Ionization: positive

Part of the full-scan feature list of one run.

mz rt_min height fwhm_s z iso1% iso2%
575.521 16.84 3.9e1 5 - - -
401.291 16.84 3.1e1 5 - - -
585.495 16.84 2.2e1 6 - - -
768.722 16.84 1.6e1 4 - - -
527.527 16.84 1.6e1 3 - - -
668.615 16.85 4.9e1 6 - - -
536.163 16.85 4.7e1 5 - - -
702.679 16.85 4.7e1 11 - - -
357.253 16.85 3.1e1 3 - - -
571.490 16.85 2.7e1 6 - - -
738.701 16.85 2.4e1 15 - - -
556.474 16.85 2.0e1 3 - - -
505.438 16.85 2.0e1 4 - - -
522.489 16.85 3.9e1 4 - - -
327.245 16.85 1.5e1 6 - - -
453.393 16.85 1.1e1 6 - - -
602.559 16.86 5.6e1 4 - - -
619.584 16.86 5.4e1 13 - - -
643.577 16.86 3.6e1 10 - - -
561.507 16.86 3.6e1 8 - - -
553.535 16.86 3.5e1 6 - - -
730.700 16.86 3.2e1 8 - - -
746.712 16.86 3.0e1 4 - - -
597.612 16.86 2.9e1 3 - - -
512.412 16.86 2.3e1 11 - - -
526.531 16.87 3.4e1 6 - - -
684.641 16.87 3.2e1 4 - - -
480.436 16.87 2.3e1 3 - - -
579.554 16.88 6.2e1 19 - - -
607.592 16.88 5.7e1 16 - - -
534.494 16.88 4.1e1 4 - - -
563.522 16.88 3.8e1 3 - - -
613.553 16.88 3.3e1 7 - - -
517.443 16.88 2.6e1 3 - - -
492.447 16.88 2.2e1 10 - - -
761.717 16.88 1.3e1 4 - - -
124.086 16.88 1.2e1 3 - - -
690.679 16.89 5.1e1 7 - - -
565.540 16.89 5.1e1 8 - - -
663.640 16.89 4.9e1 6 - - -
659.612 16.89 4.6e1 8 - - -
380.334 16.89 1.9e1 9 - - -
539.515 16.90 3.9e1 4 - - -
520.479 16.90 2.9e1 8 - - -
707.660 16.90 2.6e1 4 - - -
385.294 16.90 2.5e1 5 - - -
528.546 16.90 2.1e1 3 - - -
605.568 16.90 6.2e1 7 - - -
677.653 16.90 4.3e1 4 - - -
535.500 16.90 3.4e1 5 - - -
711.644 16.90 2.8e1 3 - - -
507.448 16.90 2.4e1 4 - - -
674.643 16.91 6.3e1 18 - - -
599.515 16.91 4.4e1 6 - - -
724.657 16.91 3.2e1 4 - - -
102.090 16.91 2.0e1 8 - - -
250.182 16.91 1.8e1 4 - - -
524.506 16.92 5.5e1 17 - - -
666.657 16.92 5.5e1 5 - - -
661.625 16.92 4.5e1 10 - - -
643.593 16.92 4.0e1 5 - - -
103.961 16.92 1.9e1 3 - - -
664.465 16.92 1.6e1 7 - - -
602.550 16.93 6.3e1 9 - - -
664.668 16.93 6.2e1 4 - - -
692.669 16.93 5.1e1 4 - - -
690.664 16.93 5.0e1 6 - - -
102.128 16.93 3.1e1 19 - - -
371.291 16.93 3.0e1 6 - - -
484.479 16.93 2.7e1 3 - - -
500.514 16.93 1.3e1 4 - - -
478.434 16.93 1.3e1 4 - - -
577.541 16.94 5.5e1 11 - - -
574.535 16.94 4.6e1 12 - - -
628.561 16.94 4.5e1 6 - - -
736.690 16.94 3.6e1 3 - - -
623.615 16.95 5.6e1 11 - - -
605.579 16.95 5.4e1 7 - - -
663.650 16.95 4.9e1 10 - - -
563.530 16.95 4.7e1 6 - - -
685.632 16.95 4.3e1 8 - - -
587.514 16.95 3.8e1 10 - - -
691.692 16.95 2.9e1 4 - - -
445.317 16.95 2.9e1 6 - - -
170.099 16.95 1.0e1 4 - - -
708.682 16.96 4.4e1 6 - - -
714.664 16.96 3.5e1 4 - - -
357.259 16.96 3.3e1 4 - - -
750.715 16.96 2.9e1 7 - - -
545.473 16.96 2.7e1 6 - - -
385.301 16.96 2.5e1 5 - - -
129.990 16.96 2.0e1 8 - - -
499.383 16.96 1.1e1 4 - - -
651.650 16.96 4.3e1 5 - - -
665.661 16.96 3.4e1 4 - - -
627.533 16.96 3.0e1 5 - - -
546.495 16.96 3.0e1 3 - - -
313.229 16.96 2.6e1 5 - - -
726.686 16.96 2.2e1 4 - - -
662.653 16.97 6.0e1 6 - - -
556.575 16.97 3.3e1 3 - - -
687.643 16.97 3.1e1 7 - - -
520.483 16.97 3.0e1 4 - - -
720.714 16.97 3.0e1 5 - - -
734.701 16.97 2.9e1 3 - - -
217.100 16.97 2.1e1 4 - - -
527.417 16.97 1.8e1 5 - - -
111.018 16.97 1.5e1 3 - - -
443.340 16.98 3.0e1 4 - - -
611.524 16.98 1.9e1 5 - - -
576.536 16.99 5.6e1 2 - - -
952.594 16.99 5.3e1 5 - - -
670.617 16.99 4.2e1 6 - - -
392.302 17.00 2.9e1 4 - - -
284.183 17.01 4.2e1 3 - - -
697.652 17.01 5.4e1 7 - - -
949.508 17.01 2.4e1 8 - - -
552.550 17.02 6.0e1 3 - - -
609.616 17.02 5.6e1 7 - - -
303.304 17.02 4.6e1 4 - - -
982.628 17.02 3.9e1 4 - - -
968.627 17.02 3.6e1 4 - - -
193.158 17.02 3.6e1 3 - - -
496.476 17.02 3.5e1 5 - - -
627.551 17.02 3.3e1 3 - - -
529.421 17.02 2.6e1 4 - - -
962.597 17.03 5.6e1 5 - - -
915.456 17.03 5.0e1 8 - - -
102.126 17.03 3.5e1 5 - - -
597.610 17.03 3.4e1 3 - - -
669.597 17.03 3.1e1 5 - - -
1066.579 17.03 3.0e1 6 - - -
951.553 17.03 2.7e1 4 - - -
534.491 17.04 5.1e1 6 - - -
976.538 17.04 4.4e1 7 - - -
518.465 17.04 2.6e1 3 - - -
495.466 17.04 1.5e1 5 - - -
666.674 17.05 5.6e1 4 - - -
615.541 17.05 4.9e1 4 - - -
982.649 17.05 4.5e1 4 - - -
570.598 17.05 4.1e1 6 - - -
854.460 17.05 4.1e1 4 1 45 -
573.506 17.05 3.9e1 11 - - -
730.709 17.05 3.7e1 5 - - -
399.306 17.05 3.1e1 5 - - -
848.484 17.05 2.9e1 5 - - -
506.477 17.05 2.6e1 8 - - -
542.566 17.05 1.9e1 7 - - -
591.559 17.06 6.2e1 6 - - -
548.512 17.06 6.0e1 24 - - -
537.513 17.06 4.4e1 13 - - -
523.494 17.06 3.8e1 10 - - -
571.478 17.06 3.1e1 4 - - -
505.443 17.06 2.5e1 4 - - -
533.370 17.06 2.1e1 4 - - -
595.583 17.07 6.2e1 5 - - -
567.553 17.07 5.5e1 4 - - -
617.564 17.07 5.2e1 4 - - -
508.483 17.07 4.7e1 6 - - -
689.664 17.07 4.4e1 7 - - -
653.656 17.07 4.1e1 3 - - -
528.422 17.07 2.8e1 5 - - -
497.474 17.07 2.0e1 4 - - -
572.497 17.07 5.8e1 5 - - -
560.506 17.07 5.7e1 5 - - -
628.571 17.07 5.4e1 8 - - -
273.163 17.07 2.8e1 5 - - -
393.302 17.07 2.6e1 5 - - -
927.497 17.07 2.6e1 4 - - -
983.615 17.07 2.6e1 4 - - -
485.378 17.07 1.9e1 6 - - -
182.189 17.08 6.0e1 10 - - -
549.504 17.08 5.8e1 11 - - -
722.701 17.08 5.7e1 4 - - -
413.270 17.08 4.4e1 5 - - -
102.129 17.08 3.8e1 8 - - -
487.371 17.08 3.3e1 5 - - -
758.718 17.08 3.0e1 4 - - -
656.595 17.09 5.9e1 5 - - -
665.652 17.09 5.6e1 3 - - -
642.590 17.09 5.1e1 11 - - -
510.497 17.09 4.8e1 13 - - -
547.499 17.09 4.3e1 8 - - -
669.616 17.09 3.8e1 6 - - -
506.460 17.09 3.4e1 4 - - -
493.437 17.09 2.2e1 3 - - -
491.425 17.09 2.1e1 4 - - -
522.500 17.10 6.3e1 25 - - -
704.691 17.10 5.9e1 7 - - -
707.684 17.10 4.6e1 5 - - -
406.324 17.10 4.5e1 8 - - -
724.690 17.10 4.4e1 4 - - -
671.617 17.10 4.2e1 10 - - -
535.495 17.10 4.0e1 4 - - -
557.468 17.10 3.1e1 5 - - -
129.990 17.10 1.9e1 5 - - -
553.545 17.11 6.1e1 10 - - -
601.535 17.11 5.4e1 12 - - -
670.614 17.11 5.2e1 4 - - -
720.704 17.11 5.0e1 5 - - -
597.608 17.11 4.4e1 3 - - -
443.330 17.11 3.8e1 6 - - -
556.570 17.11 2.9e1 4 - - -
717.698 17.11 2.8e1 7 - - -
643.595 17.12 4.8e1 9 - - -
687.633 17.12 4.6e1 6 - - -
712.663 17.12 4.4e1 8 - - -
519.460 17.12 4.1e1 4 - - -
754.690 17.12 3.1e1 6 - - -
408.357 17.12 2.0e1 5 - - -
540.437 17.12 1.3e1 3 - - -
684.632 17.12 5.5e1 3 - - -
628.579 17.12 5.4e1 4 - - -
691.675 17.12 5.0e1 20 - - -
570.464 17.12 4.6e1 4 - - -
583.601 17.12 4.6e1 4 - - -
655.591 17.12 4.6e1 7 - - -
587.522 17.12 4.4e1 8 - - -
726.657 17.12 4.2e1 4 - - -
558.479 17.12 3.4e1 4 - - -
569.464 17.12 2.5e1 4 - - -
581.575 17.13 6.1e1 10 - - -
600.543 17.13 4.7e1 6 - - -
520.478 17.13 3.6e1 4 - - -
532.489 17.13 3.5e1 2 - - -
542.556 17.13 2.9e1 3 - - -
493.457 17.13 2.3e1 4 - - -
702.669 17.14 5.9e1 6 - - -
561.516 17.14 5.2e1 18 - - -
657.596 17.14 4.5e1 4 - - -
701.647 17.14 4.0e1 6 - - -
752.716 17.14 3.4e1 4 - - -
515.423 17.14 2.6e1 9 - - -
533.362 17.14 1.9e1 5 - - -
124.089 17.14 1.4e1 3 - - -
313.237 17.15 3.3e1 15 - - -
466.420 17.15 3.1e1 7 - - -
542.454 17.15 2.1e1 8 - - -
742.733 17.15 2.0e1 5 - - -
827.426 17.15 1.9e1 5 - - -
510.485 17.16 4.7e1 5 - - -
561.505 17.16 4.6e1 7 - - -
401.286 17.16 4.4e1 17 - - -
547.492 17.16 3.9e1 4 - - -
705.695 17.16 3.4e1 5 - - -
598.626 17.16 2.9e1 5 - - -
670.620 17.17 5.1e1 4 - - -
627.550 17.17 3.9e1 8 - - -
585.510 17.17 3.8e1 4 - - -
525.506 17.17 3.6e1 5 - - -
570.580 17.17 3.2e1 5 - - -
380.336 17.17 2.8e1 6 - - -
129.988 17.17 2.0e1 6 - - -
657.608 17.18 4.9e1 8 - - -
533.464 17.18 4.5e1 6 - - -
655.577 17.18 3.8e1 4 - - -
385.291 17.18 3.7e1 7 - - -
273.166 17.18 2.9e1 7 - - -
725.681 17.18 2.3e1 5 - - -
438.394 17.18 2.1e1 5 - - -
785.700 17.18 1.3e1 5 - - -
567.564 17.18 6.0e1 11 - - -
687.453 17.18 5.8e1 6 - - -
682.626 17.18 5.8e1 10 - - -
671.608 17.18 3.8e1 4 - - -
744.708 17.18 3.6e1 7 - - -
732.728 17.18 3.5e1 4 - - -
543.473 17.18 3.2e1 5 - - -
740.690 17.18 3.1e1 7 - - -
844.648 17.18 3.1e1 4 - - -
702.401 17.18 1.9e1 5 - - -
656.608 17.19 5.3e1 12 - - -
701.408 17.19 5.1e1 6 - - -
546.490 17.19 4.6e1 8 - - -
728.667 17.19 4.2e1 5 - - -
707.500 17.19 3.1e1 4 - - -
102.092 17.19 2.7e1 13 - - -
739.701 17.19 2.2e1 3 - - -
112.089 17.19 1.5e1 3 - - -
526.530 17.20 4.6e1 4 - - -
696.492 17.20 4.2e1 4 - - -
509.485 17.20 3.5e1 5 - - -
767.540 17.20 3.0e1 6 - - -
424.374 17.20 2.8e1 6 - - -
845.649 17.20 2.7e1 5 - - -
887.464 17.20 1.6e1 3 - - -
451.393 17.20 1.1e1 3 - - -
551.539 17.21 5.2e1 5 - - -
693.693 17.21 5.0e1 5 - - -
570.464 17.21 4.2e1 9 - - -
558.499 17.21 3.0e1 5 - - -
103.957 17.21 2.7e1 21 - - -
642.581 17.22 5.5e1 7 - - -
440.366 17.22 3.0e1 7 - - -
761.745 17.22 2.1e1 5 - - -
419.319 17.23 6.3e1 7 - - -
572.502 17.23 5.0e1 7 - - -
683.633 17.23 4.9e1 5 - - -
598.514 17.23 4.2e1 8 - - -
570.589 17.23 3.8e1 12 - - -
498.499 17.23 2.7e1 3 - - -
380.332 17.23 2.7e1 6 - - -
743.716 17.23 2.3e1 6 - - -
479.434 17.23 2.0e1 4 - - -
536.514 17.23 6.0e1 6 - - -
696.673 17.23 5.6e1 3 - - -
615.552 17.23 5.1e1 5 - - -
600.530 17.23 4.7e1 3 - - -
537.517 17.23 4.3e1 6 - - -
699.635 17.23 4.3e1 4 - - -
506.464 17.23 3.8e1 11 - - -
532.477 17.23 3.8e1 6 - - -
445.306 17.23 2.7e1 6 - - -
574.523 17.24 6.2e1 5 - - -
668.633 17.24 6.1e1 6 - - -
643.583 17.24 6.0e1 7 - - -
716.691 17.24 4.3e1 3 - - -
521.469 17.24 4.2e1 7 - - -
621.430 17.24 2.0e1 3 - - -
170.096 17.24 1.4e1 4 - - -
689.649 17.25 6.0e1 6 - - -
640.588 17.25 5.3e1 4 - - -
710.688 17.25 4.9e1 5 - - -
583.589 17.25 4.4e1 7 - - -
508.482 17.25 4.2e1 12 - - -
527.434 17.25 3.7e1 7 - - -
684.197 17.25 3.3e1 7 - - -
597.505 17.25 2.9e1 4 - - -
394.342 17.25 2.6e1 6 - - -
557.451 17.25 2.5e1 3 - - -
528.419 17.25 2.4e1 8 - - -
625.523 17.25 2.4e1 7 - - -
551.528 17.26 5.9e1 5 - - -
537.508 17.26 5.2e1 27 - - -
533.492 17.26 3.3e1 2 - - -
514.530 17.26 2.0e1 3 - - -
136.025 17.26 1.6e1 8 - - -
443.340 17.27 5.2e1 8 - - -
587.530 17.27 5.0e1 6 - - -
539.535 17.27 4.3e1 4 - - -
421.336 17.27 3.3e1 10 - - -
406.328 17.27 3.2e1 14 - - -
519.455 17.27 3.1e1 5 - - -
541.554 17.27 2.9e1 3 - - -
470.463 17.27 2.1e1 4 - - -
551.517 17.28 5.7e1 5 - - -
657.590 17.28 5.0e1 7 - - -
684.626 17.28 4.6e1 5 - - -
273.171 17.28 2.3e1 4 - - -
739.698 17.28 2.2e1 5 - - -
226.950 17.28 2.2e1 3 - - -
649.424 17.28 1.7e1 5 - - -
603.557 17.29 5.8e1 4 - - -
687.653 17.29 4.8e1 5 - - -
357.260 17.29 4.6e1 7 - - -
626.559 17.29 4.4e1 10 - - -
599.520 17.29 4.4e1 4 - - -
523.487 17.29 4.1e1 7 - - -
528.545 17.29 3.5e1 8 - - -
438.397 17.29 2.8e1 3 - - -
784.711 17.29 2.4e1 5 - - -
265.963 17.29 2.4e1 14 - - -
541.431 17.29 1.9e1 6 - - -
485.377 17.29 1.3e1 4 - - -
663.653 17.29 6.2e1 4 - - -
589.537 17.29 5.7e1 3 - - -
696.660 17.29 5.5e1 6 - - -
683.628 17.29 4.2e1 3 - - -
507.464 17.29 3.4e1 5 - - -
555.564 17.29 3.2e1 7 - - -
707.716 17.29 2.9e1 3 - - -
335.281 17.29 1.4e1 4 - - -
706.701 17.30 5.9e1 3 - - -
522.492 17.30 5.5e1 5 - - -
730.687 17.30 4.2e1 5 - - -
487.367 17.30 4.1e1 10 - - -
401.288 17.30 4.1e1 10 - - -
510.503 17.30 3.9e1 4 - - -
639.662 17.30 3.8e1 4 - - -
584.509 17.30 3.6e1 5 - - -
341.270 17.30 2.3e1 4 - - -
516.445 17.30 1.9e1 6 - - -
575.523 17.31 5.6e1 3 - - -
629.570 17.31 5.3e1 5 - - -
570.579 17.31 4.3e1 5 - - -
738.719 17.31 2.9e1 3 - - -
494.471 17.31 2.8e1 5 - - -
515.431 17.31 2.1e1 7 - - -
677.660 17.32 6.0e1 3 - - -
615.545 17.32 5.4e1 6 - - -
653.638 17.32 4.4e1 5 - - -
443.333 17.32 4.2e1 6 - - -
495.463 17.32 2.9e1 7 - - -
505.445 17.32 2.6e1 4 - - -
764.740 17.32 2.5e1 3 - - -
954.619 17.32 2.2e1 3 - - -
673.617 17.33 5.6e1 4 - - -
512.506 17.33 4.3e1 3 - - -
413.266 17.33 3.6e1 3 - - -
422.379 17.33 2.7e1 7 - - -
